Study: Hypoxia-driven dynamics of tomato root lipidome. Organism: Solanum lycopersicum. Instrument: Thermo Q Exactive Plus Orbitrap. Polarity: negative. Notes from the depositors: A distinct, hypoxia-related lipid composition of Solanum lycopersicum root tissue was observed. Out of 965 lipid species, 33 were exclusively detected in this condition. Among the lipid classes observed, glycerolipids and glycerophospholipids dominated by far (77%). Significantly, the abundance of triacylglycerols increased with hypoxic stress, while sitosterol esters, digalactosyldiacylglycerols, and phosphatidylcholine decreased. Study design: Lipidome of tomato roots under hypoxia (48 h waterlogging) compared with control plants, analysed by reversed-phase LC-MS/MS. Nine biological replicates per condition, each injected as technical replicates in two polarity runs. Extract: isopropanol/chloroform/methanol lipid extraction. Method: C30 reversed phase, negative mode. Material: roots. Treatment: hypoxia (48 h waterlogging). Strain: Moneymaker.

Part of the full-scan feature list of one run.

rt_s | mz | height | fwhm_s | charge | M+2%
699 | 201.1125 | 8.6e4 | 3 | - | -
700 | 788.5451 | 7.1e5 | 20 | 1 | -
700 | 146.9224 | 9.5e4 | 4 | - | -
701 | 766.5461 | 7.6e4 | 3 | - | -
703 | 757.5027 | 5.6e5 | 7 | - | -
703 | 759.5080 | 8.9e4 | 6 | - | -
705 | 145.9224 | 3.2e5 | 8 | - | -
705 | 146.9219 | 1.0e5 | 5 | - | -
707 | 742.5477 | 4.4e5 | 8 | 1 | 14
707 | 985.6104 | 4.4e5 | 8 | 1 | 21
707 | 113.9248 | 1.9e5 | 13 | - | -
708 | 935.5198 | 1.1e5 | 5 | 1 | -
709 | 856.5251 | 9.6e4 | 6 | 1 | 24
709 | 959.5948 | 5.1e5 | 7 | 1 | 19
710 | 719.4872 | 1.3e5 | 13 | 1 | 14
710 | 116.9196 | 4.2e5 | 4 | - | -
710 | 113.0232 | 1.1e5 | 9 | - | -
710 | 715.4561 | 8.0e4 | 16 | 1 | -
710 | 112.9803 | 7.7e4 | 8 | - | -
711 | 149.9357 | 4.0e5 | 18 | - | -
711 | 112.9458 | 8.8e4 | 17 | - | -
712 | 146.9221 | 1.3e5 | 9 | - | -
712 | 112.9801 | 9.3e4 | 9 | - | -
712 | 741.4716 | 1.2e5 | 15 | 1 | 17
713 | 669.4504 | 5.3e5 | 14 | 1 | -
713 | 113.9248 | 2.2e5 | 6 | - | -
713 | 113.0222 | 8.1e4 | 5 | - | -
714 | 116.9195 | 5.8e5 | 10 | - | -
714 | 784.5137 | 3.8e5 | 7 | 1 | 15
714 | 117.9350 | 3.4e5 | 4 | - | -
714 | 117.9177 | 1.4e5 | 12 | - | -
714 | 112.9883 | 8.7e4 | 16 | - | -
714 | 726.5503 | 8.5e4 | 8 | 1 | -
714 | 886.5355 | 3.5e5 | 7 | 1 | 24
716 | 758.4979 | 3.5e5 | 11 | 1 | 13
716 | 767.5316 | 1.9e5 | 7 | - | -
716 | 840.5454 | 1.5e5 | 8 | 1 | -
716 | 114.9327 | 1.4e5 | 21 | - | -
718 | 145.9224 | 4.7e5 | 25 | - | -
718 | 117.9350 | 3.5e5 | 11 | - | -
718 | 859.5342 | 2.2e5 | 11 | 1 | 17
718 | 790.5516 | 1.1e5 | 13 | - | -
718 | 768.5357 | 9.6e4 | 6 | - | -
720 | 113.9248 | 2.6e5 | 20 | - | -
720 | 117.9177 | 1.4e5 | 9 | - | -
721 | 116.9195 | 5.8e5 | 6 | - | -
721 | 429.3584 | 8.7e4 | 9 | 1 | -
722 | 134.8934 | 2.8e5 | 9 | - | -
722 | 146.9222 | 1.2e5 | 14 | - | -
724 | 951.2343 | 4.8e5 | 5 | 1 | 70
724 | 313.0785 | 9.7e4 | 5 | - | -
725 | 116.9197 | 4.1e5 | 4 | - | -
728 | 134.8934 | 3.9e5 | 5 | - | -
728 | 136.8904 | 1.3e5 | 12 | - | -
729 | 838.4336 | 9.2e4 | 14 | 1 | -
732 | 707.4870 | 1.1e5 | 11 | 1 | -
734 | 760.5577 | 9.4e4 | 7 | - | -
734 | 831.5302 | 8.3e4 | 6 | - | -
734 | 845.4278 | 2.4e5 | 10 | 1 | 18
736 | 117.9350 | 3.3e5 | 11 | - | -
736 | 598.5054 | 2.5e5 | 8 | - | -
737 | 142.9278 | 2.2e5 | 8 | - | -
737 | 599.5086 | 8.0e4 | 10 | - | -
738 | 116.9195 | 6.6e5 | 11 | - | -
738 | 782.6380 | 5.7e5 | 8 | 1 | 14
738 | 742.5029 | 3.6e5 | 7 | 1 | 13
738 | 666.4928 | 8.5e4 | 7 | 1 | -
739 | 117.9349 | 3.9e5 | 8 | - | -
739 | 595.4217 | 1.7e5 | 7 | 1 | 14
739 | 112.9802 | 1.1e5 | 9 | - | -
739 | 405.3374 | 2.5e5 | 11 | 1 | -
739 | 112.9800 | 9.7e4 | 9 | - | -
740 | 116.9195 | 5.8e5 | 7 | - | -
740 | 113.9875 | 3.2e5 | 8 | - | -
740 | 113.0227 | 1.3e5 | 4 | - | -
742 | 753.5418 | 5.0e5 | 9 | 1 | 12
742 | 149.9357 | 4.0e5 | 25 | - | -
742 | 112.9447 | 1.0e5 | 6 | - | -
742 | 710.4665 | 1.3e5 | 6 | 1 | -
742 | 756.5186 | 1.2e5 | 8 | 1 | -
742 | 771.5183 | 9.0e4 | 13 | - | -
742 | 664.4773 | 8.9e4 | 5 | 1 | -
743 | 596.4896 | 1.1e5 | 8 | 1 | -
743 | 112.9460 | 8.7e4 | 7 | - | -
745 | 835.5585 | 8.1e4 | 12 | 1 | 18
747 | 850.5436 | 9.4e4 | 8 | 1 | -
747 | 112.9806 | 9.3e4 | 10 | - | -
748 | 113.0223 | 1.1e5 | 4 | - | -
748 | 131.9143 | 1.2e5 | 16 | - | -
749 | 117.9177 | 1.8e5 | 23 | - | -
749 | 756.5631 | 1.0e5 | 5 | 1 | 18
750 | 973.6105 | 2.9e5 | 7 | 1 | 18
750 | 707.4872 | 1.2e5 | 7 | 1 | -
750 | 859.5343 | 3.9e5 | 7 | 1 | 17
750 | 113.9875 | 3.5e5 | 4 | - | -
750 | 112.9802 | 1.2e5 | 8 | - | -
753 | 113.9248 | 3.6e5 | 19 | - | -
753 | 776.5449 | 2.0e5 | 10 | 1 | -
753 | 112.9449 | 1.4e5 | 12 | - | -
754 | 112.9803 | 1.4e5 | 9 | - | -
754 | 798.5284 | 9.8e4 | 7 | 1 | -
755 | 117.9349 | 5.5e5 | 4 | - | -
755 | 117.9237 | 7.5e4 | 19 | - | -
756 | 226.9780 | 2.7e5 | 13 | 1 | -
756 | 113.0230 | 1.8e5 | 6 | - | -
756 | 683.4658 | 1.5e5 | 16 | - | -
756 | 158.9895 | 9.0e4 | 9 | - | -
756 | 113.9248 | 4.4e5 | 5 | - | -
756 | 114.9327 | 2.6e5 | 21 | - | -
756 | 101.9323 | 2.4e5 | 20 | - | -
756 | 100.9245 | 2.2e5 | 18 | 1 | -
756 | 130.9277 | 1.6e5 | 29 | - | -
756 | 103.0386 | 1.3e5 | 155 | - | -
756 | 303.8984 | 1.2e5 | 13 | - | -
756 | 786.5734 | 9.4e4 | 7 | 1 | -
756 | 129.0544 | 9.1e4 | 233 | - | -
757 | 117.9177 | 2.4e5 | 12 | - | -
757 | 160.9782 | 1.2e5 | 31 | - | -
757 | 134.9205 | 1.0e5 | 19 | - | -
757 | 146.9265 | 9.0e4 | 19 | - | -
757 | 118.9351 | 8.8e4 | 19 | - | -
757 | 145.9256 | 7.6e4 | 27 | - | -
758 | 156.9799 | 6.2e5 | 17 | 1 | 18
758 | 142.9278 | 3.3e5 | 27 | - | -
758 | 121.0281 | 1.4e5 | 48 | - | -
759 | 258.9007 | 6.9e5 | 13 | - | -
759 | 134.8934 | 2.7e5 | 12 | - | -
759 | 118.9228 | 2.1e5 | 18 | - | -
759 | 160.9173 | 1.6e5 | 17 | - | -
759 | 213.9101 | 9.0e4 | 14 | 1 | -
759 | 684.4690 | 8.1e4 | 14 | - | -
759 | 117.9273 | 5.6e5 | 21 | 1 | -
759 | 200.8582 | 2.6e5 | 12 | - | -
759 | 259.9006 | 1.4e5 | 13 | 1 | -
760 | 117.9349 | 6.8e5 | 9 | - | -
760 | 189.9203 | 5.2e5 | 21 | - | -
760 | 113.9248 | 4.3e5 | 4 | - | -
760 | 149.9357 | 4.2e5 | 103 | 1 | -
760 | 133.9223 | 3.7e5 | 22 | - | -
760 | 772.5136 | 3.6e5 | 8 | 1 | 8
760 | 145.9300 | 3.3e5 | 16 | - | -
760 | 117.0179 | 1.9e5 | 3 | - | -
760 | 131.9144 | 1.7e5 | 15 | - | -
760 | 146.9206 | 1.5e5 | 16 | - | -
760 | 764.5231 | 1.4e5 | 13 | 1 | 15
760 | 739.5407 | 1.4e5 | 7 | - | -
760 | 118.9255 | 1.3e5 | 20 | - | -
760 | 165.0183 | 1.3e5 | 3 | - | -
760 | 136.8904 | 9.8e4 | 20 | - | -
760 | 199.8503 | 9.3e4 | 15 | - | -
760 | 128.9272 | 9.2e4 | 5 | - | -
760 | 101.9400 | 7.6e4 | 18 | - | -
760 | 256.9062 | 7.5e4 | 13 | - | -
761 | 752.5237 | 4.3e5 | 9 | 1 | 11
761 | 231.9313 | 1.8e5 | 65 | - | -
762 | 784.5136 | 2.3e5 | 10 | 1 | -
762 | 113.0236 | 1.4e5 | 6 | - | -
763 | 793.5142 | 1.4e5 | 8 | 1 | 17
764 | 113.0225 | 1.2e5 | 5 | - | -
766 | 146.9223 | 1.3e5 | 38 | - | -
766 | 764.5458 | 1.3e5 | 15 | - | -
771 | 100.9321 | 6.2e5 | 3 | - | -
772 | 146.9225 | 1.4e5 | 16 | - | -
772 | 113.9875 | 2.4e5 | 14 | - | -
774 | 113.0228 | 9.0e4 | 3 | - | -
778 | 761.5250 | 1.3e5 | 10 | - | -
781 | 100.9321 | 5.0e5 | 4 | - | -
781 | 113.0229 | 8.1e4 | 6 | - | -
781 | 689.4953 | 1.1e5 | 14 | - | -
782 | 116.9198 | 2.2e5 | 3 | - | -
783 | 688.4917 | 3.9e5 | 8 | - | -
783 | 891.5447 | 8.3e4 | 6 | 1 | -
787 | 116.9194 | 3.5e5 | 3 | - | -
789 | 146.9224 | 1.4e5 | 3 | - | -
790 | 790.5606 | 2.7e5 | 10 | 1 | -
791 | 146.9224 | 1.4e5 | 9 | - | -
792 | 103.0385 | 1.0e5 | 4 | - | -
792 | 112.9874 | 7.6e4 | 16 | - | -
793 | 835.5343 | 4.8e5 | 7 | 1 | 14
793 | 397.3685 | 1.9e5 | 10 | 1 | -
793 | 642.5199 | 1.4e5 | 14 | - | -
793 | 112.9883 | 1.2e5 | 28 | - | -
793 | 718.4750 | 7.9e4 | 16 | 1 | -
794 | 156.9799 | 2.6e5 | 15 | - | -
794 | 574.5322 | 4.5e5 | 8 | - | -
794 | 113.9875 | 3.5e5 | 15 | - | -
794 | 592.5287 | 8.9e4 | 15 | 1 | -
795 | 113.9248 | 1.9e5 | 15 | - | -
795 | 146.9222 | 1.5e5 | 17 | - | -
795 | 987.6257 | 1.2e5 | 8 | 1 | -
795 | 112.9803 | 1.1e5 | 14 | - | -
795 | 529.5308 | 8.4e4 | 8 | 1 | -
796 | 717.4714 | 2.0e5 | 14 | - | -
796 | 226.9780 | 8.6e4 | 11 | - | -
796 | 112.9463 | 7.8e4 | 8 | - | -
796 | 113.0230 | 1.4e5 | 4 | - | -
796 | 112.9806 | 1.1e5 | 12 | - | -
798 | 112.9447 | 9.6e4 | 4 | - | -
798 | 697.4816 | 7.7e4 | 19 | 1 | -
799 | 117.9349 | 3.2e5 | 18 | - | -
800 | 131.9143 | 1.1e5 | 36 | - | -
800 | 116.9195 | 5.3e5 | 14 | - | -
800 | 117.9349 | 3.7e5 | 2 | - | -
800 | 113.9248 | 2.4e5 | 2 | - | -
800 | 117.9177 | 1.5e5 | 11 | - | -
800 | 580.4945 | 1.2e5 | 7 | 1 | -
801 | 258.9006 | 9.9e4 | 17 | - | -
804 | 114.9326 | 1.3e5 | 23 | - | -
804 | 222.8776 | 1.1e5 | 26 | - | -
804 | 130.9277 | 1.0e5 | 48 | - | -
804 | 117.9177 | 1.4e5 | 20 | - | -
804 | 807.5298 | 9.0e4 | 6 | 1 | 20
805 | 797.6043 | 5.1e5 | 17 | 1 | -
805 | 863.4373 | 8.2e4 | 18 | 1 | 29
807 | 113.0231 | 9.3e4 | 6 | - | -
808 | 116.9195 | 5.8e5 | 8 | - | -
808 | 134.8933 | 2.1e5 | 16 | - | -
808 | 142.9278 | 1.8e5 | 24 | - | -
809 | 117.9350 | 3.0e5 | 3 | - | -
809 | 113.9248 | 2.3e5 | 24 | - | -
809 | 854.5919 | 1.1e5 | 13 | 1 | 18
811 | 146.9221 | 1.0e5 | 4 | - | -
812 | 116.9194 | 4.8e5 | 3 | - | -
812 | 814.4336 | 1.5e5 | 15 | 1 | -
813 | 116.9196 | 4.2e5 | 3 | - | -
814 | 117.9349 | 2.9e5 | 2 | - | -
815 | 165.0398 | 8.4e4 | 5 | - | -
817 | 112.9457 | 8.7e4 | 4 | - | -
818 | 113.9875 | 3.2e5 | 25 | - | -
818 | 117.9349 | 2.8e5 | 10 | - | -
818 | 142.9277 | 1.6e5 | 17 | - | -
818 | 113.0227 | 1.1e5 | 3 | - | -
818 | 112.9800 | 1.0e5 | 8 | - | -
820 | 742.5303 | 2.0e5 | 12 | - | -
820 | 748.5215 | 1.7e5 | 15 | 1 | -
821 | 113.0231 | 1.1e5 | 2 | - | -
821 | 103.0386 | 1.2e5 | 30 | - | -
822 | 747.5183 | 4.1e5 | 15 | - | -
822 | 112.9449 | 8.8e4 | 5 | - | -
822 | 112.9803 | 1.0e5 | 6 | - | -
822 | 702.5081 | 7.5e4 | 13 | 1 | -
824 | 112.9804 | 8.9e4 | 8 | - | -
824 | 773.5338 | 3.5e5 | 14 | 1 | 13
824 | 146.9225 | 1.4e5 | 14 | - | -
824 | 112.9459 | 8.7e4 | 8 | - | -
826 | 862.5533 | 2.1e5 | 8 | 1 | 8
827 | 861.5499 | 3.9e5 | 9 | - | -
827 | 103.0386 | 1.1e5 | 14 | - | -
828 | 975.6259 | 2.4e5 | 15 | 1 | 24
829 | 117.9349 | 3.4e5 | 3 | - | -
829 | 134.8933 | 1.9e5 | 3 | - | -
830 | 800.5450 | 1.3e5 | 18 | 1 | -
831 | 142.9278 | 2.1e5 | 6 | - | -
831 | 138.0184 | 1.2e5 | 92 | - | -
831 | 987.6264 | 1.1e5 | 7 | 1 | 22
832 | 113.0230 | 1.4e5 | 6 | - | -
832 | 130.9277 | 1.4e5 | 10 | - | -
833 | 131.9143 | 1.2e5 | 12 | - | -
834 | 117.9349 | 4.9e5 | 4 | - | -
834 | 113.9875 | 4.0e5 | 2 | - | -
834 | 134.8934 | 3.2e5 | 16 | - | -
835 | 117.9177 | 1.9e5 | 12 | - | -
835 | 112.9451 | 1.3e5 | 5 | - | -
835 | 849.5496 | 2.6e5 | 9 | - | -
836 | 116.9196 | 7.1e5 | 3 | - | -
837 | 850.5532 | 1.2e5 | 9 | 1 | -
837 | 113.0234 | 1.6e5 | 7 | - | -
838 | 156.9799 | 5.8e5 | 19 | - | -
838 | 113.9875 | 4.6e5 | 4 | - | -
838 | 443.3530 | 2.3e5 | 9 | 1 | 7
839 | 100.9245 | 2.1e5 | 12 | - | -
839 | 259.9006 | 1.2e5 | 23 | - | -
839 | 708.5458 | 1.0e5 | 6 | - | -
839 | 158.9895 | 9.7e4 | 11 | - | -
840 | 113.9248 | 3.8e5 | 13 | - | -
840 | 685.4814 | 2.4e5 | 23 | - | -
840 | 112.9798 | 1.5e5 | 11 | - | -
840 | 837.5732 | 1.0e5 | 6 | 1 | 18
841 | 766.5393 | 3.3e5 | 8 | 1 | 14
841 | 112.9802 | 1.5e5 | 14 | - | -
841 | 213.9101 | 1.0e5 | 32 | - | -
842 | 142.9278 | 3.1e5 | 10 | - | -
842 | 226.9780 | 2.6e5 | 12 | 1 | -
842 | 114.9327 | 2.3e5 | 26 | - | -
842 | 200.8581 | 1.9e5 | 29 | - | -
842 | 112.9457 | 1.5e5 | 7 | - | -
843 | 117.9272 | 5.2e5 | 34 | - | -
843 | 258.9007 | 5.2e5 | 31 | - | -
843 | 113.9875 | 5.0e5 | 8 | - | -
843 | 786.5291 | 4.8e5 | 10 | 1 | 13
843 | 117.9177 | 2.3e5 | 10 | - | -
843 | 686.4848 | 1.2e5 | 17 | 1 | -
843 | 103.0386 | 1.2e5 | 20 | - | -
843 | 697.4814 | 8.0e4 | 23 | - | -
843 | 199.8503 | 8.0e4 | 18 | - | -
844 | 117.9349 | 5.9e5 | 10 | - | -
844 | 130.9277 | 1.5e5 | 12 | - | -
844 | 303.8984 | 1.1e5 | 19 | 1 | -
844 | 142.9278 | 3.1e5 | 4 | - | -
844 | 113.0228 | 1.9e5 | 5 | - | -
844 | 160.9173 | 1.6e5 | 36 | - | -
844 | 112.9874 | 1.4e5 | 22 | - | -
844 | 112.9443 | 1.1e5 | 4 | - | -
846 | 158.9678 | 7.9e4 | 24 | - | -
846 | 112.9803 | 1.2e5 | 8 | - | -
849 | 113.0236 | 1.4e5 | 4 | - | -
849 | 142.9278 | 3.0e5 | 12 | - | -
849 | 100.9245 | 1.7e5 | 26 | - | -
850 | 117.9349 | 5.1e5 | 3 | - | -
850 | 117.9177 | 2.0e5 | 24 | - | -
850 | 112.9803 | 1.2e5 | 8 | - | -
850 | 113.9875 | 4.3e5 | 5 | - | -
851 | 117.9351 | 5.0e5 | 4 | - | -
851 | 121.0281 | 1.4e5 | 107 | - | -
851 | 112.9447 | 1.2e5 | 6 | - | -
852 | 113.0227 | 1.7e5 | 6 | - | -
853 | 735.5183 | 5.4e5 | 8 | 1 | -
854 | 149.9357 | 3.9e5 | 9 | - | -
855 | 113.9875 | 3.8e5 | 5 | - | -
855 | 136.8904 | 1.0e5 | 33 | - | -
857 | 113.0239 | 1.0e5 | 6 | - | -
858 | 954.6591 | 1.5e5 | 8 | 1 | 24
858 | 773.5338 | 1.4e5 | 8 | 1 | 18
858 | 778.5606 | 1.2e5 | 11 | 1 | -
858 | 117.9349 | 4.6e5 | 10 | - | -
858 | 567.3820 | 1.9e5 | 11 | 1 | 35
858 | 742.5302 | 1.3e5 | 10 | 1 | -
860 | 113.0240 | 8.5e4 | 3 | - | -
860 | 113.9248 | 3.2e5 | 9 | - | -
860 | 702.5082 | 2.7e5 | 15 | 1 | 13
860 | 112.9458 | 1.3e5 | 8 | - | -
860 | 112.9802 | 1.1e5 | 10 | - | -
861 | 113.9875 | 4.0e5 | 5 | - | -
862 | 103.0386 | 1.1e5 | 19 | - | -
862 | 112.9803 | 1.5e5 | 10 | - | -
863 | 113.0229 | 1.8e5 | 12 | - | -
864 | 158.9896 | 1.1e5 | 16 | - | -
865 | 754.5393 | 3.5e5 | 10 | 1 | -
865 | 799.5579 | 3.4e5 | 13 | 1 | -
866 | 116.9195 | 6.2e5 | 4 | - | -
866 | 117.9349 | 3.8e5 | 6 | - | -
866 | 762.5373 | 1.0e5 | 11 | 1 | -
868 | 112.9445 | 1.4e5 | 7 | - | -
868 | 411.3844 | 4.2e5 | 11 | 1 | 6
868 | 761.5339 | 2.2e5 | 11 | - | -
869 | 112.9807 | 1.3e5 | 6 | - | -
869 | 116.9195 | 5.9e5 | 10 | - | -
870 | 842.5917 | 2.2e5 | 13 | 1 | 17
872 | 601.3434 | 1.8e5 | 12 | 1 | 60
872 | 112.9802 | 1.4e5 | 12 | - | -
874 | 113.0224 | 1.5e5 | 2 | - | -
876 | 248.9602 | 1.5e5 | 24 | - | -
877 | 963.6261 | 2.2e5 | 14 | 1 | -
878 | 825.5737 | 2.1e5 | 14 | 1 | 17
878 | 787.5505 | 1.3e5 | 7 | 1 | 25
878 | 112.9457 | 1.4e5 | 8 | - | -
878 | 113.9875 | 4.8e5 | 6 | - | -
878 | 112.9802 | 1.5e5 | 11 | - | -
878 | 158.9897 | 1.1e5 | 13 | - | -
879 | 113.0227 | 1.9e5 | 10 | - | -
880 | 149.9357 | 4.1e5 | 12 | - | -
880 | 113.9248 | 2.7e5 | 10 | - | -
880 | 587.4681 | 1.7e5 | 12 | 1 | 10
880 | 146.9222 | 1.4e5 | 63 | - | -
880 | 112.9445 | 1.4e5 | 3 | - | -
880 | 116.9195 | 6.8e5 | 6 | - | -
881 | 112.9802 | 1.7e5 | 6 | - | -
881 | 113.0236 | 1.5e5 | 3 | - | -
883 | 117.9349 | 4.6e5 | 5 | - | -
883 | 116.9196 | 7.1e5 | 3 | - | -
883 | 142.9277 | 2.7e5 | 2 | - | -
884 | 112.9802 | 1.4e5 | 8 | - | -
884 | 548.3650 | 2.1e5 | 16 | - | -
884 | 479.3740 | 7.8e4 | 9 | 1 | -
885 | 113.9875 | 4.5e5 | 3 | - | -
886 | 547.3616 | 6.1e5 | 15 | - | -
886 | 113.9248 | 2.7e5 | 4 | - | -
888 | 158.9896 | 9.2e4 | 3 | - | -
888 | 113.0235 | 1.5e5 | 7 | - | -
889 | 142.9278 | 3.1e5 | 6 | - | -
889 | 989.6420 | 8.3e4 | 15 | 1 | 24
889 | 113.9875 | 5.4e5 | 9 | - | -
889 | 113.9248 | 4.2e5 | 3 | - | -
889 | 112.9459 | 1.7e5 | 8 | - | -
891 | 117.9349 | 6.7e5 | 8 | - | -
891 | 593.3515 | 1.9e5 | 13 | 1 | 13
892 | 812.5449 | 4.1e5 | 10 | 1 | -
892 | 690.5078 | 1.2e5 | 8 | 1 | 11
893 | 118.9351 | 1.0e5 | 14 | - | -
893 | 146.9265 | 1.0e5 | 13 | - | -
893 | 158.9812 | 7.5e4 | 14 | - | -
894 | 160.9173 | 2.1e5 | 12 | - | -
894 | 134.9205 | 1.1e5 | 13 | - | -
894 | 136.8904 | 7.6e4 | 9 | - | -
895 | 113.9248 | 5.5e5 | 7 | - | -
895 | 226.9780 | 5.1e5 | 21 | - | -
895 | 142.9278 | 4.8e5 | 11 | - | -
895 | 133.9223 | 4.1e5 | 24 | 1 | -
895 | 160.9728 | 3.6e5 | 16 | 1 | -
895 | 118.9228 | 3.5e5 | 12 | - | -
